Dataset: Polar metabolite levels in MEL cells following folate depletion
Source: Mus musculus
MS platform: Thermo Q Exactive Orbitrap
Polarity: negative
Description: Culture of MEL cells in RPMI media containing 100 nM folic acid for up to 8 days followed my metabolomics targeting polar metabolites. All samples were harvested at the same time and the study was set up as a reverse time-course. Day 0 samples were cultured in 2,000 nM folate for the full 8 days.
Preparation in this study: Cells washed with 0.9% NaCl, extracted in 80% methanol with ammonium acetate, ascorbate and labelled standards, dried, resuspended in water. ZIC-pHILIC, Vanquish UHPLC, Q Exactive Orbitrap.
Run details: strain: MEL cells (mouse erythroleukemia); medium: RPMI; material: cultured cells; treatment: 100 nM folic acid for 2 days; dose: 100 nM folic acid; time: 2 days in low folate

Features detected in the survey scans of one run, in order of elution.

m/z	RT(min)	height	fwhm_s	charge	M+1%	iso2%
442.784	19.70	2.3e5	12	-	-	-
520.732	19.70	2.0e5	9	-	-	-
564.723	19.70	1.8e5	10	-	-	-
298.878	19.70	1.2e5	14	-	-	-
724.619	19.70	7.7e4	6	-	-	-
444.782	19.70	6.6e4	12	-	-	-
864.532	19.70	6.6e4	9	-	-	-
138.947	19.70	6.3e4	14	-	-	-
360.838	19.70	4.6e4	9	-	-	-
542.739	19.70	4.4e4	7	-	-	-
602.679	19.72	2.4e5	9	-	-	-
604.677	19.72	1.1e5	9	-	-	-
582.695	19.72	1.0e5	17	-	-	-
194.909	19.72	7.3e4	20	-	-	-
380.824	19.72	7.0e4	23	-	-	-
376.801	19.72	5.1e4	29	-	-	-
862.533	19.72	5.0e4	7	-	-	-
742.591	19.72	4.8e4	6	-	-	-
504.783	19.72	4.8e4	7	-	-	-
125.025	19.72	4.7e4	16	-	-	-
113.000	19.72	4.2e4	25	-	-	-
322.842	19.74	3.3e5	24	-	-	-
618.654	19.74	3.2e5	13	-	-	-
580.697	19.74	3.1e5	12	-	-	-
536.705	19.74	2.4e5	13	-	-	-
318.865	19.74	2.1e5	23	-	-	-
236.919	19.74	1.9e5	17	-	-	-
282.888	19.74	1.7e5	17	-	-	-
620.652	19.74	1.7e5	14	-	-	-
285.855	19.74	1.6e5	22	-	-	-
238.898	19.74	1.2e5	26	-	-	-
718.611	19.74	1.2e5	17	-	-	-
280.851	19.74	1.1e5	20	-	-	-
702.637	19.74	1.1e5	12	-	-	-
497.716	19.74	9.8e4	17	-	-	-
376.812	19.74	7.8e4	14	-	-	-
740.592	19.74	7.8e4	10	-	-	-
840.551	19.74	7.4e4	7	-	-	-
203.909	19.74	6.9e4	24	-	-	-
116.967	19.74	6.8e4	32	-	-	-
